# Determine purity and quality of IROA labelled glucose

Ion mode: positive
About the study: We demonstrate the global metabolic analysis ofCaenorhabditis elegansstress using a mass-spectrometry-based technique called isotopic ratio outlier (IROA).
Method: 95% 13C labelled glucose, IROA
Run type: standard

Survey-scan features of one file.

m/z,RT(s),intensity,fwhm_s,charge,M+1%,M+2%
85.102,424,1.7e5,37,-,-,-
88.024,424,1.6e5,1,-,-,-
249.185,424,1.6e5,65,-,-,-
181.122,425,1.6e5,5,-,-,-
112.520,425,1.6e5,9,-,-,-
129.055,425,5.4e5,16,-,-,-
151.089,425,1.8e5,8,-,-,-
151.064,426,2.4e5,7,-,-,-
152.115,427,1.6e5,113,-,-,-
103.039,428,2.4e5,24,-,-,-
289.162,428,1.6e5,3,-,-,-
284.207,428,4.1e5,4,-,-,-
217.159,428,1.5e5,20,-,-,-
117.139,428,1.5e5,42,-,-,-
312.238,428,5.4e5,4,-,-,-
250.201,429,6.2e5,30,-,-,-
180.068,429,1.6e5,40,-,-,-
102.055,429,1.6e5,11,-,-,-
94.547,430,1.9e5,15,-,-,-
88.023,430,1.6e5,4,-,-,-
151.050,430,2.2e5,22,-,-,-
124.531,430,1.8e5,15,-,-,-
91.025,430,1.6e5,6,-,-,-
99.014,430,4.4e5,3,-,-,-
146.062,430,2.2e5,9,-,-,-
112.112,430,1.7e5,114,-,-,-
227.125,431,2.1e5,31,-,-,-
89.507,432,1.8e6,4,-,-,-
151.064,432,2.6e5,8,-,-,-
99.014,432,4.2e5,7,-,-,-
194.115,433,4.9e5,9,-,-,-
217.191,433,7.2e5,10,-,-,-
172.133,433,6.7e5,12,-,-,-
205.144,433,4.8e5,35,-,-,-
136.112,433,1.6e5,27,-,-,-
146.062,434,1.8e5,3,-,-,-
102.031,434,1.7e5,6,-,-,-
209.154,434,1.7e5,6,-,-,-
112.520,434,1.5e5,5,-,-,-
89.507,434,1.8e6,4,-,-,-
151.065,434,2.1e5,3,-,-,-
115.522,435,1.8e5,31,-,-,-
146.061,436,1.7e5,6,-,-,-
151.064,437,2.8e5,12,-,-,-
238.123,437,1.9e5,3,-,-,-
214.144,437,1.8e5,3,-,-,-
110.024,437,1.7e5,5,-,-,-
146.062,437,2.1e5,7,-,-,-
144.025,437,1.6e5,9,-,-,-
163.070,437,1.5e5,16,-,-,-
373.233,438,8.1e5,3,-,-,-
169.086,438,2.9e5,6,-,-,-
418.291,438,2.4e5,3,-,-,-
138.995,438,1.7e5,35,-,-,-
174.061,438,4.1e5,59,-,-,-
180.126,438,1.9e5,3,-,-,-
89.507,439,1.9e6,3,-,-,-
151.063,439,2.3e5,1,-,-,-
252.157,439,1.8e5,3,-,-,-
212.165,439,1.7e5,3,-,-,-
186.009,439,1.7e5,12,-,-,-
88.510,439,1.6e5,4,-,-,-
113.108,440,2.4e5,352,-,-,-
250.178,440,3.1e5,102,-,-,-
182.029,441,1.5e5,12,-,-,-
193.974,441,1.5e5,7,-,-,-
89.507,442,1.9e6,1,-,-,-
186.185,442,1.7e5,36,-,-,-
198.079,442,1.7e5,56,-,-,-
91.025,442,1.5e5,4,-,-,-
216.160,442,1.5e5,2,-,-,-
90.009,442,1.6e5,16,-,-,-
129.055,443,5.1e5,11,-,-,-
99.014,443,4.8e5,6,-,-,-
136.038,443,1.5e5,6,-,-,-
151.064,444,2.6e5,6,-,-,-
91.505,444,1.7e5,6,-,-,-
151.064,444,3.1e5,7,-,-,-
151.078,444,1.7e5,5,-,-,-
191.164,444,1.8e5,157,-,-,-
172.956,445,1.5e5,32,-,-,-
177.014,445,4.7e5,254,-,-,-
99.014,446,4.2e5,3,-,-,-
176.139,446,1.6e5,42,-,-,-
88.510,446,1.8e5,3,-,-,-
73.532,446,1.6e5,11,-,-,-
100.033,446,1.9e5,45,-,-,-
89.507,447,1.8e6,5,-,-,-
103.032,447,1.8e5,28,-,-,-
148.035,447,1.5e5,6,-,-,-
238.123,448,4.2e5,4,-,-,-
99.014,448,3.7e5,1,-,-,-
146.062,448,1.7e5,6,-,-,-
99.014,449,3.9e5,4,-,-,-
88.023,450,1.5e5,4,-,-,-
153.055,450,4.9e5,20,-,-,-
90.009,450,1.7e5,8,-,-,-
144.025,450,1.6e5,16,-,-,-
103.039,451,2.0e5,13,-,-,-
227.175,451,2.5e6,3,2,26,-
214.117,451,4.8e5,4,-,-,-
151.064,452,2.2e5,10,-,-,-
470.370,452,1.6e5,2,-,-,-
190.979,452,1.6e5,61,-,-,-
155.070,452,3.0e5,5,-,-,-
146.061,452,2.2e5,15,-,-,-
147.080,452,1.9e5,191,-,-,-
89.507,453,1.7e6,2,-,-,-
140.115,453,1.6e5,60,-,-,-
88.023,453,1.5e5,5,-,-,-
99.014,455,4.5e5,1,-,-,-
252.157,456,3.6e5,3,-,-,-
113.017,456,2.6e5,166,-,-,-
177.055,456,1.6e5,37,-,-,-
293.243,456,1.5e5,2,-,-,-
99.014,456,4.3e5,5,-,-,-
103.039,456,1.6e5,8,-,-,-
284.153,456,1.7e5,23,-,-,-
251.186,457,3.4e5,6,-,-,-
296.243,457,3.0e5,6,-,-,-
193.974,457,1.5e5,8,-,-,-
129.055,458,5.6e5,10,-,-,-
273.167,458,3.7e5,6,-,-,-
252.217,459,1.6e6,14,1,15,-
131.107,459,2.0e5,17,-,-,-
151.090,459,1.8e5,17,-,-,-
224.186,459,1.7e5,10,-,-,-
139.039,459,1.5e5,7,-,-,-
117.037,459,1.5e5,52,-,-,-
124.039,459,1.6e5,108,-,-,-
89.507,460,2.0e6,8,-,-,-
146.063,460,2.3e5,16,-,-,-
213.435,460,1.6e5,12,-,-,-
110.024,460,1.5e5,2,-,-,-
148.035,461,1.6e5,22,-,-,-
151.064,461,2.5e5,14,-,-,-
167.055,461,1.6e5,6,-,-,-
190.071,462,3.1e5,6,-,-,-
149.045,462,2.5e5,9,-,-,-
136.039,462,1.9e5,7,-,-,-
129.055,462,4.7e5,5,-,-,-
165.102,462,1.6e5,3,-,-,-
177.114,462,1.6e5,1,-,-,-
103.039,462,1.7e5,6,-,-,-
99.014,463,4.5e5,3,-,-,-
94.547,463,1.7e5,11,-,-,-
145.086,463,1.6e5,12,-,-,-
114.017,463,1.6e5,12,-,-,-
207.159,463,9.0e5,14,-,-,-
229.141,463,7.1e5,11,-,-,-
185.023,463,1.7e5,44,-,-,-
262.165,465,2.5e5,5,-,-,-
437.346,465,1.9e5,52,-,-,-
110.024,465,1.5e5,3,-,-,-
182.190,466,1.7e5,4,-,-,-
264.181,466,2.9e5,6,-,-,-
151.064,467,2.5e5,10,-,-,-
215.175,467,2.3e5,3,-,-,-
89.507,468,1.9e6,2,-,-,-
290.233,468,1.7e5,3,-,-,-
255.159,468,2.3e5,51,-,-,-
166.991,470,1.9e5,34,-,-,-
214.138,470,1.6e5,6,-,-,-
185.075,470,1.5e5,13,-,-,-
129.055,471,5.2e5,5,-,-,-
151.064,471,2.2e5,6,-,-,-
100.087,471,2.0e5,53,-,-,-
146.062,471,1.9e5,5,-,-,-
123.049,471,1.2e6,99,-,-,-
198.079,472,1.6e5,8,-,-,-
89.507,473,1.9e6,5,-,-,-
227.164,473,3.4e5,7,-,-,-
142.039,473,1.9e5,17,-,-,-
290.233,474,1.8e5,7,-,-,-
144.025,474,1.5e5,17,-,-,-
146.062,475,2.3e5,6,-,-,-
100.033,475,1.8e5,16,-,-,-
119.014,475,1.5e5,8,-,-,-
89.507,476,1.8e6,3,-,-,-
151.064,476,2.4e5,10,-,-,-
163.133,476,2.4e6,13,-,-,-
280.097,476,4.5e5,35,-,-,-
244.227,476,2.1e5,99,-,-,-
151.051,476,1.9e5,24,-,-,-
179.143,476,1.9e5,30,-,-,-
208.191,477,1.1e6,9,1,12,-
185.115,477,8.4e5,7,-,-,-
129.055,477,5.0e5,5,-,-,-
183.081,477,1.6e5,19,-,-,-
114.017,478,1.5e5,14,-,-,-
94.547,478,2.0e5,23,-,-,-
154.551,479,1.5e5,3,-,-,-
151.064,480,3.0e5,5,-,-,-
151.064,480,3.0e5,7,-,-,-
102.038,480,2.4e5,15,-,-,-
133.054,480,1.5e5,16,-,-,-
279.093,480,2.2e6,45,-,-,-
146.062,480,2.3e5,5,-,-,-
206.064,480,2.1e5,65,-,-,-
252.098,480,2.0e5,10,-,-,-
273.077,481,4.5e5,9,-,-,-
176.139,481,1.6e5,50,-,-,-
251.095,482,1.7e6,13,-,-,-
212.165,482,1.9e5,5,-,-,-
296.153,482,5.6e5,13,-,-,-
252.157,482,3.1e5,5,-,-,-
321.131,482,2.9e5,8,-,-,-
129.055,483,5.1e5,5,-,-,-
151.089,483,1.9e5,6,-,-,-
136.038,483,1.7e5,4,-,-,-
146.063,483,1.9e5,5,-,-,-
182.029,483,1.6e5,13,-,-,-
151.064,484,2.5e5,5,-,-,-
99.014,484,4.2e5,23,-,-,-
122.060,485,1.1e6,36,-,-,-
140.115,485,1.5e5,10,-,-,-
112.520,485,1.5e5,5,-,-,-
129.055,486,4.8e5,10,-,-,-
185.075,486,1.5e5,7,-,-,-
426.206,486,1.5e5,6,-,-,-
161.003,486,1.8e5,16,-,-,-
146.062,486,1.6e5,3,-,-,-
123.046,488,1.6e5,5,-,-,-
117.139,488,1.5e5,11,-,-,-
114.017,488,1.7e5,6,-,-,-
110.024,488,1.7e5,7,-,-,-
146.063,489,2.0e5,4,-,-,-
136.038,489,1.9e5,2,-,-,-
90.009,489,1.9e5,67,-,-,-
151.051,489,1.8e5,5,-,-,-
110.009,489,1.5e5,3,-,-,-
89.507,489,1.9e6,8,-,-,-
151.064,489,2.3e5,8,-,-,-
186.009,490,1.8e5,96,-,-,-
99.014,491,4.1e5,9,-,-,-
165.055,491,2.8e5,77,-,-,-
177.055,491,1.6e5,15,-,-,-
103.039,492,1.5e5,9,-,-,-
100.033,492,1.9e5,34,-,-,-
123.049,493,1.2e6,29,-,-,-
217.159,493,1.5e5,21,-,-,-
231.055,493,1.5e5,37,-,-,-
102.055,495,1.7e5,6,-,-,-
180.068,495,1.5e5,47,-,-,-
285.131,496,2.1e5,3,-,-,-
102.031,496,1.9e5,23,-,-,-
183.081,496,1.8e5,21,-,-,-
308.207,496,3.7e5,4,-,-,-
151.064,496,2.4e5,10,-,-,-
194.118,497,3.6e5,212,-,-,-
136.038,497,1.9e5,15,-,-,-
332.207,498,2.0e5,41,-,-,-
299.126,498,1.5e5,11,-,-,-
89.507,498,2.0e6,12,-,-,-
94.547,498,2.2e5,27,-,-,-
253.180,499,1.5e5,5,-,-,-
124.039,499,1.7e5,51,-,-,-
103.039,499,1.6e5,4,-,-,-
151.064,500,2.5e5,8,-,-,-
103.032,500,2.3e5,47,-,-,-
99.014,500,4.1e5,5,-,-,-
300.204,500,2.6e5,3,-,-,-
103.039,500,1.5e5,2,-,-,-
122.060,500,1.3e6,14,-,-,-
189.112,500,2.0e5,4,-,-,-
171.102,501,3.5e5,5,-,-,-
235.154,501,2.2e5,7,-,-,-
249.185,501,1.8e5,46,-,-,-
145.086,501,1.6e5,3,-,-,-
280.212,502,5.7e5,7,-,-,-
291.228,502,3.3e5,3,-,-,-
257.136,502,2.9e5,5,-,-,-
250.141,502,2.0e5,4,-,-,-
140.115,502,1.8e5,64,-,-,-
146.062,502,2.4e5,11,-,-,-
112.112,502,1.8e5,150,-,-,-
172.133,502,3.3e5,5,-,-,-
99.014,503,4.0e5,3,-,-,-
101.071,503,4.0e5,276,-,-,-
268.152,503,2.7e5,3,-,-,-
129.055,503,5.2e5,20,-,-,-
87.056,504,1.5e5,9,-,-,-
99.014,505,3.6e5,5,-,-,-
206.064,505,1.8e5,11,-,-,-
104.107,505,1.6e5,43,-,-,-
105.043,505,1.5e5,8,-,-,-
89.507,505,2.0e6,1,-,-,-
179.040,505,1.6e5,27,-,-,-
200.972,506,1.7e5,31,-,-,-
271.140,507,2.0e5,37,-,-,-
151.064,507,2.3e5,7,-,-,-
171.006,507,1.5e5,29,-,-,-
142.040,508,1.7e5,9,-,-,-
89.507,508,1.9e6,4,-,-,-
409.231,509,7.1e5,4,1,26,-
132.035,509,1.8e5,30,-,-,-
123.035,509,1.7e5,18,-,-,-
146.063,509,2.1e5,9,-,-,-
166.991,509,1.6e5,16,-,-,-
224.186,510,3.1e5,4,-,-,-
426.206,510,1.6e5,20,-,-,-
252.217,510,1.5e6,4,1,14,-
207.159,510,9.4e5,4,-,-,-
110.009,510,1.8e5,10,-,-,-
184.486,510,1.6e5,12,-,-,-
183.081,511,1.5e5,5,-,-,-
177.127,511,2.4e5,14,-,-,-
151.064,511,2.8e5,9,-,-,-
110.017,511,1.5e5,11,-,-,-
99.014,512,3.6e5,10,-,-,-
110.024,512,1.7e5,5,-,-,-
151.051,512,1.6e5,10,-,-,-
146.062,513,2.4e5,4,-,-,-
359.233,513,7.2e5,4,2,35,-
75.501,513,3.1e5,3,-,-,-
77.943,513,2.8e5,3,-,-,-
367.219,513,2.6e5,4,-,-,-
80.507,513,2.4e5,4,-,-,-
213.185,513,1.6e5,9,-,-,-
103.039,513,1.5e5,17,-,-,-
351.251,513,7.8e5,4,2,41,-
385.317,513,1.8e5,3,-,-,-
362.242,514,2.2e5,3,-,-,-
122.060,514,1.6e6,16,-,-,-
186.149,514,1.7e5,9,-,-,-
277.180,515,2.0e5,89,-,-,-
123.046,516,1.8e5,6,-,-,-
129.055,517,4.8e5,12,-,-,-
151.089,517,2.2e5,30,-,-,-
146.063,517,2.1e5,5,-,-,-
74.069,517,1.5e5,11,-,-,-
151.078,517,1.5e5,13,-,-,-
312.070,517,1.6e5,46,-,-,-
112.520,518,1.5e5,6,-,-,-
89.507,518,1.9e6,5,-,-,-
123.035,518,2.1e5,4,-,-,-
177.091,518,1.8e5,58,-,-,-
122.060,519,1.7e6,2,-,-,-
146.062,519,2.0e5,2,-,-,-
166.062,519,1.6e5,51,-,-,-
177.149,520,2.0e5,6,-,-,-
190.979,520,1.5e5,51,-,-,-
431.275,520,2.3e5,3,-,-,-
476.333,520,2.2e5,3,-,-,-
151.064,520,2.1e5,8,-,-,-
114.017,520,1.9e5,44,-,-,-
146.062,520,2.2e5,2,-,-,-
151.051,520,1.5e5,3,-,-,-
177.055,520,1.5e5,16,-,-,-
99.014,520,4.2e5,7,-,-,-
453.258,520,1.5e5,2,-,-,-
155.047,521,2.9e5,6,-,-,-
291.228,521,2.1e5,3,-,-,-
184.081,521,1.7e5,6,-,-,-
146.062,521,2.1e5,2,-,-,-
172.133,521,2.5e5,6,-,-,-
144.025,521,1.6e5,15,-,-,-
268.152,521,1.6e5,3,-,-,-
228.136,522,4.6e5,6,-,-,-
180.068,522,1.5e5,12,-,-,-
102.038,523,1.6e5,7,-,-,-
296.153,523,1.5e5,12,-,-,-
151.064,524,2.1e5,7,-,-,-
684.203,524,1.6e5,3,-,-,-
307.267,524,2.3e5,20,-,-,-
151.050,524,1.9e5,2,-,-,-
234.170,524,2.8e5,11,-,-,-
123.035,524,1.6e5,6,-,-,-
151.065,525,2.0e5,3,-,-,-
122.060,525,1.8e6,7,-,-,-
610.185,525,2.1e5,155,-,-,-
279.228,525,1.5e5,7,-,-,-
88.510,526,1.6e5,16,-,-,-
289.237,526,2.3e5,24,-,-,-
148.035,527,1.8e5,82,-,-,-
89.507,527,1.9e6,7,-,-,-
122.060,528,1.8e6,3,-,-,-
100.033,528,1.8e5,5,-,-,-
227.086,528,1.6e5,16,-,-,-
110.024,528,1.5e5,6,-,-,-
306.264,528,1.2e6,22,-,-,-
129.055,528,5.2e5,3,-,-,-
334.295,529,3.6e5,21,-,-,-
151.064,529,2.1e5,8,-,-,-
151.089,529,1.8e5,14,-,-,-
222.206,530,1.3e6,6,1,15,-
159.138,530,1.7e5,6,-,-,-
107.050,530,1.6e5,12,-,-,-
114.559,530,1.6e5,2,-,-,-
264.180,530,1.5e5,2,-,-,-
126.990,530,1.5e5,5,-,-,-
177.149,530,1.3e6,6,1,11,-
199.130,530,1.1e6,5,-,-,-
194.175,530,1.9e5,19,-,-,-
232.149,530,1.5e5,15,-,-,-
122.060,531,1.8e6,3,-,-,-
151.064,531,2.5e5,8,-,-,-
163.054,531,1.6e5,4,-,-,-
146.062,532,2.0e5,3,-,-,-
94.547,532,1.7e5,19,-,-,-
